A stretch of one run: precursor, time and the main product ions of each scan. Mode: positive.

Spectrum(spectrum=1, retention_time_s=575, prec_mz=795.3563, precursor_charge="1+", mzs=[275.3273, 365.2565, 408.3177, 409.2729, 622.2361, 635.3165, 653.7753, 654.5583, 660.3314, 715.4492, 716.5471, 732.1097, 733.6115, 751.3506, 763.6312, 777.0438, 777.7356, 781.0625], intensities=[15, 17, 38, 49, 20, 16, 23, 44, 15, 17, 18, 17, 16, 100, 40, 18, 22, 15])

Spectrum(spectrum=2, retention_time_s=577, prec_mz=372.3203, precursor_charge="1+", mzs=[129.0337, 130.0654, 227.2252, 241.0367, 242.0299, 256.0735, 259.2120, 260.1414, 291.2696, 309.1566, 314.1601, 326.2747, 327.1669, 336.2497, 340.1646, 354.1772, 355.3084, 356.0458], intensities=[6, 6, 8, 10, 12, 10, 18, 34, 49, 51, 10, 8, 100, 23, 5, 29, 19, 26])

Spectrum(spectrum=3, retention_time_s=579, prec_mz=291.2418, mzs=[137.1134, 149.0938, 151.1308, 159.0669, 163.0275, 170.1470, 179.1231, 192.1665, 206.1624, 208.0995, 217.1013, 221.1433, 235.1967, 245.2130, 249.1694, 263.3061, 273.1563, 274.1289], intensities=[9, 8, 10, 11, 12, 11, 11, 9, 38, 31, 21, 23, 17, 11, 11, 13, 76, 100])

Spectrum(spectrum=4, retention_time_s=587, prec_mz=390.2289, mzs=[184.1112, 220.0315, 237.1643, 249.1229, 264.2389, 278.2486, 290.0912, 293.1836, 297.2250, 332.3758, 334.3214, 342.0868, 344.1700, 345.2100, 354.2531, 359.2236, 372.3881, 373.3746], intensities=[35, 77, 100, 92, 4, 17, 5, 37, 6, 6, 6, 8, 6, 30, 8, 35, 22, 28])

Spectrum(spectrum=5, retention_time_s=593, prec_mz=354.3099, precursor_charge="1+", mzs=[103.0339, 175.0493, 194.1290, 195.0624, 294.2277, 309.0686, 336.1808, 337.1925], intensities=[100, 96, 11, 2, 2, 5, 14, 50])

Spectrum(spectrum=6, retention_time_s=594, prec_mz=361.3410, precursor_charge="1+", mzs=[129.0204, 171.1138, 199.1896, 201.0046, 204.0299, 235.0230, 260.9597, 298.1705, 302.1711, 305.0685, 315.6674, 316.3024, 329.3127, 330.1859, 343.2386, 344.2309, 358.3193, 359.3993], intensities=[3, 2, 3, 3, 3, 2, 2, 4, 3, 4, 8, 100, 6, 4, 23, 17, 3, 7])

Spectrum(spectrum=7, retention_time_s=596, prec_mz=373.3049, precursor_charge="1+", mzs=[208.1508, 210.1067, 217.9818, 221.0881, 228.1805, 255.2038, 274.2130, 276.1538, 288.1575, 292.1435, 293.3180, 316.2652, 329.1785, 336.3307, 338.2061, 356.2660, 357.2552, 357.9372], intensities=[14, 21, 20, 15, 19, 72, 16, 97, 22, 15, 46, 16, 14, 43, 25, 100, 47, 19])

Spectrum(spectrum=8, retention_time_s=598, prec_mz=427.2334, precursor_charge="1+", mzs=[111.0582, 128.9364, 269.1343, 287.1430, 363.3258, 364.3335, 381.3726, 382.3594, 409.2733, 410.3723], intensities=[4, 14, 100, 21, 3, 4, 3, 5, 12, 4])

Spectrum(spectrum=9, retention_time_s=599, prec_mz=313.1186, mzs=[83.0330, 169.0793, 174.9751, 227.0650, 231.2372, 257.0317, 294.2297, 295.2313, 296.2094], intensities=[41, 2, 28, 16, 3, 100, 5, 14, 2])

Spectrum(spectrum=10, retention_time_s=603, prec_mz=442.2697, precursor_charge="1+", mzs=[179.0852, 267.1265, 284.3531, 337.3438, 342.1540, 360.2948, 361.3565, 379.3381, 380.4325, 396.3046, 397.3980, 399.2549, 406.1924, 407.1546, 410.0186, 424.3201, 425.3322, 440.1963], intensities=[15, 9, 20, 11, 21, 41, 19, 55, 16, 25, 88, 12, 14, 15, 18, 62, 100, 10])

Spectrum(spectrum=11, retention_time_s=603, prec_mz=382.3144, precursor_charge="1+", mzs=[103.0750, 107.8838, 201.7920, 358.2524, 360.4214, 364.3311], intensities=[100, 14, 12, 14, 15, 77])

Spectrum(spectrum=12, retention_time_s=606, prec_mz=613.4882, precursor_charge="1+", mzs=[128.9535, 152.0569, 234.8605, 239.0903, 253.7727, 300.2162, 316.0103, 318.2262, 326.9670, 330.2303, 334.2216, 336.2389, 356.0679, 357.0673, 358.0673, 527.2101, 577.4561, 595.4649], intensities=[7, 4, 4, 5, 4, 31, 4, 100, 4, 4, 7, 11, 9, 9, 8, 33, 62, 17])

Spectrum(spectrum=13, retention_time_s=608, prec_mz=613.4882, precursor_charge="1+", mzs=[201.0293, 283.0204, 355.1600, 356.1930, 357.0864, 358.0931, 493.1938, 513.4169, 527.2236, 553.0931, 555.3654, 568.6014, 577.4370, 578.3587, 580.2313, 595.4211, 596.1209, 604.8433], intensities=[3, 6, 9, 14, 17, 22, 2, 4, 6, 3, 5, 5, 83, 3, 2, 100, 21, 3])

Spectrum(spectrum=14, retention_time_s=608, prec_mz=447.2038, mzs=[161.0724, 165.0308, 170.1171, 241.0614, 297.1245, 335.0801, 353.1869, 391.1425, 413.3038, 430.3309, 447.2047], intensities=[1, 4, 1, 2, 4, 1, 31, 18, 1, 1, 100])

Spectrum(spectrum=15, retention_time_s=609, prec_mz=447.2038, mzs=[289.1069, 297.0435, 335.1629, 353.1783, 391.1336, 392.0619, 429.2484, 430.3148], intensities=[3, 3, 2, 65, 100, 2, 10, 15])

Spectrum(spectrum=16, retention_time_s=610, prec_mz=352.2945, mzs=[94.0262, 109.0261, 109.0998, 123.0651, 124.0731, 152.0678, 166.0835, 170.0110, 184.0262, 194.1151, 198.0422, 210.0407, 210.1096, 236.1247, 282.1577, 295.2739, 334.2342, 335.3054], intensities=[32, 9, 5, 25, 14, 100, 36, 12, 17, 6, 11, 5, 30, 13, 5, 14, 5, 9])

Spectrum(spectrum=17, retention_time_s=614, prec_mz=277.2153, mzs=[109.0404, 135.0955, 149.0245, 151.0967, 159.0753, 163.0560, 163.9795, 165.0958, 177.1948, 179.2268, 193.0435, 194.0969, 195.2093, 203.1951, 221.1461, 235.1745, 259.2802, 261.3273], intensities=[6, 11, 7, 19, 4, 14, 10, 16, 9, 5, 9, 5, 7, 18, 26, 6, 100, 7])

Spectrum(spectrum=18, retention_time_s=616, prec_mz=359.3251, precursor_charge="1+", mzs=[185.0719, 217.1034, 233.1017, 260.1696, 261.1857, 263.0794, 271.2874, 278.2534, 291.1915, 296.2973, 313.2646, 314.2704, 315.1873, 318.2169, 327.2970, 341.2080, 342.2683], intensities=[2, 3, 5, 2, 2, 3, 3, 5, 8, 24, 5, 100, 5, 3, 6, 24, 6])

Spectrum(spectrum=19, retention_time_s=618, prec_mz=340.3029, mzs=[117.1034, 185.9429, 194.1144, 206.1136, 216.0953, 228.0959, 228.1327, 240.1326, 241.2295, 246.1465, 298.2110, 300.2235, 303.3267, 316.2236, 322.2102, 323.2111, 324.9860, 338.2057], intensities=[2, 2, 6, 10, 7, 3, 7, 36, 2, 10, 3, 2, 2, 16, 78, 3, 3, 100])

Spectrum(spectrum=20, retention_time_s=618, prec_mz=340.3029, mzs=[216.0593, 228.1008, 229.1757, 240.1501, 295.1104, 298.1426, 316.3897, 322.1635, 323.1255, 338.1813], intensities=[8, 3, 3, 15, 4, 4, 2, 100, 10, 21])

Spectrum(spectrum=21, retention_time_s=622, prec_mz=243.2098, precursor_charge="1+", mzs=[109.1473, 121.0912, 131.1255, 133.0987, 135.1074, 145.1217, 147.1348, 149.1312, 159.1069, 161.0541, 173.0842, 175.1666, 177.1596, 187.1250, 189.1062, 201.0993, 215.1152], intensities=[11, 15, 17, 7, 12, 37, 33, 12, 41, 31, 100, 17, 3, 68, 3, 38, 32])

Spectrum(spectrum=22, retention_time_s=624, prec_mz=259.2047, mzs=[130.9897, 141.1729, 145.1406, 149.1978, 159.0771, 161.1290, 171.0970, 173.1811, 175.1579, 185.1572, 187.0795, 189.1900, 199.2497, 203.1768, 215.2438, 217.2560, 231.2215, 241.1544], intensities=[3, 2, 6, 2, 6, 15, 2, 5, 21, 4, 3, 6, 2, 4, 5, 3, 21, 100])

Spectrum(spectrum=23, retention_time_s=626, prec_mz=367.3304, mzs=[95.0854, 139.0986, 225.1201, 227.1510, 259.1970, 259.2057, 295.9475, 311.0812, 320.2570, 321.2579, 335.2348, 367.3311], intensities=[6, 7, 100, 6, 4, 5, 5, 11, 25, 27, 9, 72])

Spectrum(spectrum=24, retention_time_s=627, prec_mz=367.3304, mzs=[175.1019, 213.2497, 225.1689, 233.1793, 279.2275, 293.0023, 294.2339, 295.2399, 307.3510, 309.1629, 320.3243, 321.2450, 322.2783, 331.2484, 335.2663, 349.3410, 350.3427, 367.3329], intensities=[2, 2, 19, 4, 3, 4, 100, 3, 4, 3, 5, 9, 8, 2, 7, 42, 7, 4])

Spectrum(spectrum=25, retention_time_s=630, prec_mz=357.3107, mzs=[158.0914, 170.1250, 177.0283, 245.1592, 247.0419, 257.0941, 258.0924, 259.0757, 294.1767, 311.2735, 312.2016, 321.3163, 329.1887, 339.3174, 340.1954, 341.1385, 342.1371, 347.7635], intensities=[2, 4, 3, 5, 4, 2, 2, 2, 28, 5, 100, 5, 4, 33, 8, 2, 3, 3])

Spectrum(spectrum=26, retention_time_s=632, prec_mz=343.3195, mzs=[177.1001, 182.0588, 193.1776, 213.1475, 223.1484, 243.0639, 278.2931, 279.2913, 280.9803, 282.9383, 284.1153, 295.2326, 297.2097, 298.2971, 299.1044, 311.2659, 325.2166, 326.2628], intensities=[7, 10, 7, 8, 8, 12, 13, 17, 7, 7, 7, 12, 23, 80, 7, 14, 100, 24])

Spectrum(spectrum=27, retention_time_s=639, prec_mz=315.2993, mzs=[127.1440, 141.9010, 165.0369, 239.1455, 268.9915, 279.1258, 297.3277], intensities=[21, 10, 26, 32, 9, 12, 100])

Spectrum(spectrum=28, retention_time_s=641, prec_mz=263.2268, mzs=[95.0083, 123.0863, 133.0942, 135.0260, 136.0773, 137.1162, 151.0028, 160.1518, 163.1555, 164.1411, 165.2003, 174.1411, 175.1551, 179.1887, 191.1635, 205.1363, 217.1503, 245.2227], intensities=[7, 10, 10, 7, 6, 16, 9, 7, 17, 9, 16, 9, 9, 9, 6, 9, 7, 100])

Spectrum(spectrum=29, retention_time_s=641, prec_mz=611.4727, mzs=[149.0444, 221.0833, 222.0843, 239.0951, 240.0958, 278.2442, 281.0497, 282.0498, 285.0088, 286.0123, 299.0602, 300.0602, 355.0682, 356.0693, 357.0657, 401.9813, 416.0342, 611.4700], intensities=[16, 27, 12, 10, 6, 12, 10, 10, 10, 10, 17, 11, 79, 100, 11, 10, 10, 13])

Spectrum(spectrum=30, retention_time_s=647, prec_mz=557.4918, mzs=[92.9189, 100.0923, 109.1018, 128.9526, 247.1692, 253.2953, 257.0872, 280.7183, 301.2518, 393.0754, 432.7506, 479.5240, 505.4299, 522.4636, 523.4402, 526.5348, 540.4665, 557.4930], intensities=[2, 3, 3, 5, 2, 2, 2, 2, 3, 2, 3, 2, 8, 5, 37, 2, 41, 100])

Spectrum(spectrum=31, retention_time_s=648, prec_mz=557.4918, mzs=[278.2013, 280.1776, 385.2308, 481.3820, 484.1121, 494.0929, 499.4371, 504.4828, 505.5208, 512.3524, 513.2963, 521.5295, 522.5472, 523.5360, 539.3553, 540.4291, 541.3627, 548.6923], intensities=[6, 7, 15, 10, 7, 6, 21, 4, 5, 6, 5, 6, 18, 14, 40, 100, 7, 4])

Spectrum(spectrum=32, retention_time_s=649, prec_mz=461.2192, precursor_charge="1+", mzs=[165.0085, 297.2278, 347.2025, 349.1430, 353.1986, 354.2054, 363.2524, 405.1376, 406.2351, 416.3647, 427.3604, 429.3463, 443.1647, 444.3889], intensities=[3, 3, 3, 2, 99, 4, 6, 100, 3, 3, 4, 2, 20, 54])

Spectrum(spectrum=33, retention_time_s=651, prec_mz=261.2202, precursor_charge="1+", mzs=[113.0837, 121.0582, 135.0476, 145.0947, 147.0714, 149.0832, 153.1208, 159.1138, 161.1056, 163.0707, 173.1571, 175.0548, 177.0756, 187.1139, 201.1665, 215.1891, 233.2585, 243.1648], intensities=[2, 3, 7, 3, 5, 11, 2, 4, 6, 15, 7, 4, 8, 5, 2, 2, 4, 100])

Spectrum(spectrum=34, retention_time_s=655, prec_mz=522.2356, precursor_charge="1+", mzs=[227.0693, 295.3067, 449.1183, 459.3103, 462.2107, 464.1581, 466.1451, 475.9571, 477.3708, 478.2389, 504.3829, 505.2427, 506.1880], intensities=[2, 2, 100, 4, 2, 3, 12, 2, 5, 2, 35, 52, 3])

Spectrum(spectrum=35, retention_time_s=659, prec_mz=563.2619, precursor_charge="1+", mzs=[266.0956, 283.1506, 284.0733, 336.2278, 444.8736, 473.7854, 505.2829, 507.1388, 517.4088, 518.2210, 519.2844, 520.3506, 527.3762, 528.3224, 531.4916, 544.3320, 545.4139, 546.3347], intensities=[5, 7, 9, 6, 7, 5, 7, 100, 14, 31, 14, 10, 6, 5, 9, 20, 42, 8])

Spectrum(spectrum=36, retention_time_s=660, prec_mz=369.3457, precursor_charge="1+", mzs=[91.0532, 147.1171, 166.0774, 181.0988, 226.1840, 227.0459, 234.8594, 257.0571, 261.0658, 313.1197, 327.0770, 328.0807, 339.2751, 369.3454], intensities=[4, 6, 4, 3, 3, 30, 3, 4, 5, 16, 100, 10, 3, 10])

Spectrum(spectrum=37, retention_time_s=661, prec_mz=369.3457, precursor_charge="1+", mzs=[171.1478, 227.0711, 239.1941, 266.2518, 281.2282, 283.0292, 284.9128, 288.1766, 291.1218, 309.3295, 311.1079, 313.1787, 313.9520, 324.3309, 327.0770, 333.2628, 351.2934, 352.2323], intensities=[4, 33, 4, 4, 7, 23, 4, 4, 7, 5, 6, 100, 5, 14, 58, 14, 39, 17])

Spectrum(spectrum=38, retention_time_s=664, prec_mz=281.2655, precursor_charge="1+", mzs=[166.1613, 245.2152, 246.2116, 263.1725, 264.2156], intensities=[2, 7, 42, 21, 100])

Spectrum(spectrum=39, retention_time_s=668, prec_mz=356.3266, mzs=[198.9972, 215.9647, 228.0403, 230.9790, 231.8825, 248.2312, 256.0814, 268.9746, 283.1824, 293.2535, 311.2474, 312.1673, 314.2781, 322.1680, 332.1192, 338.2512, 339.2579, 340.1077], intensities=[11, 10, 8, 9, 9, 10, 50, 8, 8, 10, 67, 19, 12, 54, 11, 100, 41, 9])

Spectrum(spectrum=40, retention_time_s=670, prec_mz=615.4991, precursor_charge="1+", mzs=[242.1017, 321.2470, 359.2006, 509.2574, 510.2365, 527.2239, 528.3264, 539.4056, 555.1317, 557.4735, 559.3531, 579.5649, 583.4415, 597.4478, 598.4041], intensities=[4, 2, 4, 3, 10, 6, 26, 3, 7, 2, 2, 19, 4, 100, 4])

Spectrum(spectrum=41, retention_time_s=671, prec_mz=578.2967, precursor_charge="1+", mzs=[195.0132, 239.1758, 247.2295, 265.2639, 266.1881, 321.3141, 425.3918, 448.3752, 493.1555, 497.1523, 515.3291, 522.0513, 533.3116, 542.2947, 546.4285, 560.1653, 561.3583, 569.3511], intensities=[9, 20, 13, 58, 11, 11, 13, 10, 12, 12, 29, 34, 21, 11, 15, 100, 57, 17])

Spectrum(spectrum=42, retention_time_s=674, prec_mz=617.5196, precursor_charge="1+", mzs=[128.9536, 164.1760, 257.3022, 258.8725, 302.2318, 320.2424, 338.2516, 339.7016, 402.6535, 581.4864, 599.4978, 617.5106], intensities=[4, 4, 3, 4, 26, 100, 7, 3, 4, 75, 36, 21])

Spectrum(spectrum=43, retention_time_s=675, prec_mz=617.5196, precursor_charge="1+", mzs=[302.2213, 320.2729, 429.3171, 512.5949, 530.4673, 570.5687, 581.5366, 585.6328, 597.5322, 599.5172, 600.4484, 608.7288], intensities=[3, 4, 3, 2, 3, 2, 57, 6, 3, 100, 23, 3])

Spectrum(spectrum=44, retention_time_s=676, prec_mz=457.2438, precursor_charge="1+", mzs=[156.1586, 157.0467, 206.0611, 282.3483, 285.3089, 321.2155, 322.3126, 332.2478, 375.3787, 381.4509, 393.3641, 394.3949, 399.4070, 411.3362, 412.3461, 425.3714, 439.3152, 440.1538], intensities=[24, 9, 7, 8, 6, 7, 7, 7, 7, 8, 7, 21, 5, 6, 25, 8, 100, 25])

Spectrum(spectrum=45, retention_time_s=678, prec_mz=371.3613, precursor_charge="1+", mzs=[111.1497, 129.1078, 147.0751, 172.1696, 241.1805, 259.1318, 268.2897, 308.2441, 311.1385, 313.1668, 315.0989, 325.2491, 326.3267, 329.1909, 336.3658, 353.3206, 354.2207, 355.0668], intensities=[4, 16, 12, 12, 13, 57, 3, 8, 7, 4, 100, 3, 16, 8, 5, 16, 4, 31])

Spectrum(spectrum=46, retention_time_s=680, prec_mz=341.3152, mzs=[185.9941, 194.1801, 201.1049, 218.1094, 251.1871, 257.0054, 260.1492, 267.1989, 269.2332, 278.2870, 285.2453, 287.2867, 293.2898, 305.3107, 306.2269, 323.3803, 324.2982, 325.9909], intensities=[3, 6, 5, 7, 4, 3, 5, 9, 100, 18, 8, 4, 33, 10, 8, 56, 81, 8])

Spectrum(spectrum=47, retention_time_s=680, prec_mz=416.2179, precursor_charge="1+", mzs=[151.1114, 186.0211, 231.0775, 233.0831, 234.0867, 249.1143, 259.0706, 315.1343, 338.1765, 371.1966, 398.2038, 416.2158], intensities=[3, 3, 3, 9, 9, 2, 3, 100, 3, 60, 7, 8])

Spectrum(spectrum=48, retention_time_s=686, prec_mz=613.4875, mzs=[128.9533, 149.0453, 197.7635, 229.9747, 318.2254, 355.0638, 356.0711, 357.0649, 358.0661, 375.2776, 418.0281, 436.0977, 462.8669, 500.0412, 509.2054, 527.2123, 577.4570, 595.4659], intensities=[5, 4, 4, 4, 11, 7, 12, 11, 13, 4, 5, 4, 4, 4, 8, 100, 25, 10])

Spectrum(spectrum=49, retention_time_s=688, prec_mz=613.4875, mzs=[298.1558, 355.0819, 355.9971, 357.0139, 358.0261, 509.4665, 525.4442, 527.1508, 528.2674, 537.5648, 555.4316, 567.3660, 568.5071, 577.4027, 580.1201, 584.2827, 595.3804, 596.0991], intensities=[3, 8, 32, 43, 23, 4, 5, 14, 5, 6, 9, 5, 11, 19, 5, 4, 100, 11])

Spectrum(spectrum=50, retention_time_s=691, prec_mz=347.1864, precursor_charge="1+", mzs=[192.1519, 206.0791, 208.1296, 217.1433, 221.0306, 233.1245, 235.1607, 247.0127, 248.0919, 252.0286, 261.1026, 263.1481, 264.0945, 318.1693, 319.2018, 320.2891, 329.1523, 330.1902], intensities=[7, 5, 7, 6, 18, 44, 6, 68, 58, 19, 3, 4, 47, 18, 5, 4, 100, 23])

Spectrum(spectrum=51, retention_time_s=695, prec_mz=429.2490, mzs=[98.9840, 133.0757, 149.0445, 208.9524, 233.0842, 318.9210, 341.0165, 359.0270], intensities=[100, 3, 5, 49, 4, 8, 13, 16])

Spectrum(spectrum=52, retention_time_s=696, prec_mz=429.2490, mzs=[208.8891, 233.0430, 318.8648, 319.7849, 340.9463, 366.2029, 397.1545, 411.3240, 412.2169], intensities=[10, 2, 100, 3, 17, 2, 2, 7, 3])

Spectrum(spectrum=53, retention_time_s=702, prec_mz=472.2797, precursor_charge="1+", mzs=[123.0415, 246.9818, 285.0824, 290.2345, 321.9888, 381.3835, 386.4749, 391.3428, 399.2414, 409.3769, 416.2328, 427.2471, 428.4101, 436.3542, 437.3858, 440.3639, 454.3547, 455.3339], intensities=[9, 10, 12, 20, 12, 11, 11, 16, 88, 20, 14, 83, 23, 19, 12, 14, 100, 46])

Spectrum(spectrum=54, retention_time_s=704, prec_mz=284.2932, mzs=[125.1245, 141.0715, 153.1408, 165.1817, 171.0791, 178.0898, 179.1909, 185.0636, 186.2179, 196.0083, 197.0218, 209.1989, 220.2401, 223.1347, 224.0762, 226.2221, 249.2086, 267.2747], intensities=[6, 4, 4, 6, 6, 4, 11, 6, 5, 5, 7, 5, 4, 4, 4, 5, 27, 100])

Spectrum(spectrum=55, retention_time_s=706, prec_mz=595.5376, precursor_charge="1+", mzs=[108.0444, 108.0831, 117.0096, 118.0124, 128.9529, 180.0964, 184.0720, 194.1142, 207.9979, 222.2492, 224.1222, 329.9452, 481.1717, 583.7619], intensities=[12, 5, 100, 6, 8, 7, 7, 15, 8, 5, 5, 5, 7, 5])

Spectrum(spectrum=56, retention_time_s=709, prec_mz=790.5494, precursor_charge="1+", mzs=[377.9186, 407.0267, 479.6884, 493.1959, 605.5208, 623.5080, 649.6205, 692.6946, 701.4185, 703.2600, 740.5442, 744.7404, 746.4183, 747.5934, 771.2102, 772.3074, 773.5428, 788.6252], intensities=[3, 3, 4, 3, 100, 3, 5, 4, 2, 3, 2, 6, 3, 6, 2, 9, 28, 3])

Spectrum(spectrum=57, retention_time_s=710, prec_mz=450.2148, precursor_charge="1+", mzs=[93.0693, 95.0849, 97.8624, 119.0257, 128.9531, 170.1173, 175.0144, 231.0782, 293.0331, 334.2348, 349.0952, 388.3335, 398.3111, 405.1592, 415.3409, 416.3223, 432.3934, 433.3431], intensities=[2, 3, 2, 3, 6, 3, 6, 3, 26, 2, 100, 3, 6, 5, 9, 25, 13, 3])

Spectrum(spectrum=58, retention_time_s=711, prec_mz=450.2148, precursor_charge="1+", mzs=[334.1806, 349.0891, 387.2468, 390.2146, 393.0318, 394.1292, 403.9711, 405.1343, 414.3392, 415.3571, 416.3100, 432.2738, 433.3038], intensities=[2, 4, 4, 2, 3, 7, 4, 100, 8, 8, 5, 43, 71])

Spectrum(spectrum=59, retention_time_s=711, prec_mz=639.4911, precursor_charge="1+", mzs=[94.0980, 123.1666, 128.9539, 146.1004, 172.1326, 213.2637, 244.2199, 320.2551, 327.8827, 341.7211, 342.2382, 348.7279, 360.2352, 441.1176, 500.3416, 521.7670], intensities=[3, 3, 5, 3, 4, 4, 3, 100, 3, 4, 23, 3, 23, 4, 3, 3])

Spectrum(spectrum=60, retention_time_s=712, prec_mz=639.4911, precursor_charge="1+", mzs=[276.2570, 294.3253, 296.2974, 320.2251, 328.2302, 342.1973, 527.2780, 539.4808, 557.1246, 581.3682, 583.3206, 595.1976, 596.2338, 603.5957, 619.5225, 621.5186, 622.4319, 630.4360], intensities=[4, 15, 6, 100, 6, 68, 5, 4, 4, 6, 4, 7, 4, 10, 5, 45, 4, 4])

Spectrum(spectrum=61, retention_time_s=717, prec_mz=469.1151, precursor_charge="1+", mzs=[183.9989, 185.0710, 239.0562, 280.3419, 298.2169, 377.2303, 397.2156, 405.3065, 413.0226, 414.0395, 423.2272, 424.2685, 450.3482, 451.2919, 452.3151], intensities=[26, 5, 4, 4, 3, 3, 2, 3, 100, 11, 22, 5, 25, 22, 9])

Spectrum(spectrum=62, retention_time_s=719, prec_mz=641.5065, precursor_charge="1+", mzs=[252.1758, 294.1984, 296.3211, 320.3186, 321.2473, 344.2112, 346.1266, 404.1849, 471.3716, 499.2672, 542.7646, 579.3557, 581.5137, 599.8354, 605.5032, 609.6356, 616.1541, 623.4926], intensities=[6, 8, 9, 29, 42, 11, 6, 6, 8, 6, 8, 13, 5, 6, 18, 6, 12, 100])

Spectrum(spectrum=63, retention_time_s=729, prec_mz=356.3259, mzs=[249.2210, 250.3081, 251.1223, 253.1860, 255.0399, 256.2018, 280.1552, 280.9930, 293.1349, 296.2353, 299.1666, 310.1834, 311.1866, 314.2492, 318.2872, 320.2551, 338.2303, 339.1761], intensities=[5, 3, 3, 6, 5, 4, 5, 3, 10, 17, 3, 14, 100, 4, 27, 15, 45, 8])

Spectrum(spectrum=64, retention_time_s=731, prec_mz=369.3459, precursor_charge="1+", mzs=[109.1009, 122.0395, 128.9540, 147.1163, 158.0457, 177.1658, 181.0252, 190.8113, 265.1870, 313.1184, 327.0769, 329.1288, 333.7377, 369.3458], intensities=[4, 2, 3, 5, 2, 3, 34, 2, 2, 5, 100, 2, 2, 12])

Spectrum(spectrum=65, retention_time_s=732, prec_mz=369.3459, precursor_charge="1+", mzs=[147.1293, 181.0726, 255.1449, 278.2447, 280.2657, 281.1131, 296.2300, 306.1768, 313.1973, 321.3163, 323.2869, 324.2094, 327.0433, 333.2746, 337.3507, 351.2410, 352.2913, 369.3461], intensities=[4, 7, 4, 3, 8, 3, 100, 7, 22, 5, 11, 49, 25, 6, 4, 42, 10, 13])

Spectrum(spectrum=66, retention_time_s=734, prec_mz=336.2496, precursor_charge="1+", mzs=[150.0425, 170.0683, 177.1398, 191.0851, 206.0532, 208.2342, 218.1708, 220.0902, 234.1940, 235.9969, 276.2614, 318.2675, 319.3881, 334.2352], intensities=[5, 2, 3, 5, 2, 13, 2, 100, 2, 2, 3, 52, 13, 3])

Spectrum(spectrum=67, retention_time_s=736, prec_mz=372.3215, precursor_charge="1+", mzs=[85.0597, 129.0125, 146.9757, 211.1449, 241.2401, 242.1765, 259.1768, 260.1070, 269.2611, 309.2090, 313.1608, 314.2586, 316.1176, 327.2002, 336.2366, 354.2000, 355.2106, 356.0898], intensities=[6, 7, 8, 9, 5, 6, 12, 33, 13, 24, 100, 6, 5, 35, 8, 14, 32, 30])

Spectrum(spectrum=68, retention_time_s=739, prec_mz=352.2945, mzs=[110.9614, 134.0302, 193.0643, 194.0675, 222.1473, 236.1032, 245.2256, 270.2449, 277.0852, 278.0885, 279.2321, 280.2603, 316.2225, 321.0205, 335.2588], intensities=[3, 3, 15, 23, 4, 15, 5, 5, 25, 100, 5, 6, 6, 4, 7])

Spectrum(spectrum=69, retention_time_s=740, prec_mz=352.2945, mzs=[164.9781, 193.0806, 194.9826, 198.8615, 200.2405, 236.0117, 246.1305, 254.0893, 257.1656, 269.3342, 270.2647, 277.0549, 278.1421, 282.2732, 296.1719, 310.3284, 320.2139, 334.2820], intensities=[6, 10, 4, 5, 4, 63, 11, 8, 8, 9, 4, 22, 100, 18, 13, 5, 8, 87])

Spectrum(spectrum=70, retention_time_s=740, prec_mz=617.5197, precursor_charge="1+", mzs=[302.2320, 320.2426, 338.2532, 581.4883, 599.4998], intensities=[30, 100, 7, 14, 5])

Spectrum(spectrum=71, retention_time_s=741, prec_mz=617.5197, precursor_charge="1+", mzs=[302.1553, 581.4584, 599.5787, 600.6601, 617.5132], intensities=[3, 82, 100, 3, 15])

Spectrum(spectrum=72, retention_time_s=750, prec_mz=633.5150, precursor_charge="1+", mzs=[170.0108, 318.2093, 334.2045, 336.2199, 352.1801, 354.2300, 370.1887, 631.4711], intensities=[3, 100, 16, 62, 10, 11, 4, 3])

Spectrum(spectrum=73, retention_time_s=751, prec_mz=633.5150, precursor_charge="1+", mzs=[268.0443, 293.3109, 318.1414, 318.9026, 324.1629, 334.2678, 336.1902, 338.2191, 351.3258, 352.1076, 491.4070, 507.4202, 574.6965, 575.9369, 613.6384, 615.4825, 616.3950, 631.5345], intensities=[3, 5, 74, 4, 3, 32, 98, 3, 9, 33, 3, 4, 4, 3, 7, 74, 5, 100])

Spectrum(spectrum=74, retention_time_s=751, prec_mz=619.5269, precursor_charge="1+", mzs=[90.0552, 106.8458, 108.8788, 252.8887, 302.2348, 303.2335, 304.2305, 315.0857, 320.2416, 321.2450, 322.2411, 340.2565, 422.9376, 535.5970, 562.3157, 583.4888, 601.4979], intensities=[3, 3, 3, 3, 4, 8, 19, 3, 8, 30, 74, 6, 3, 3, 3, 100, 37])

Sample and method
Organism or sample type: Mus musculus
MS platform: LTQ Orbitrap Velos
Preparation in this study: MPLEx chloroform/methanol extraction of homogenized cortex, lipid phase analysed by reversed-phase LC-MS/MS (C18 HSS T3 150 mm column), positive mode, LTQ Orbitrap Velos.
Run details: treatment: mock (PBS); extract: MPLEx chloroform/methanol, lipid phase; material: brain cortex; time: 6 days; method: LC-MS/MS lipidomics, positive mode, C18 150 mm; strain: C57BL/6J
Study: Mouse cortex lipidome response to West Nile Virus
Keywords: omics, lipidomics, WNV
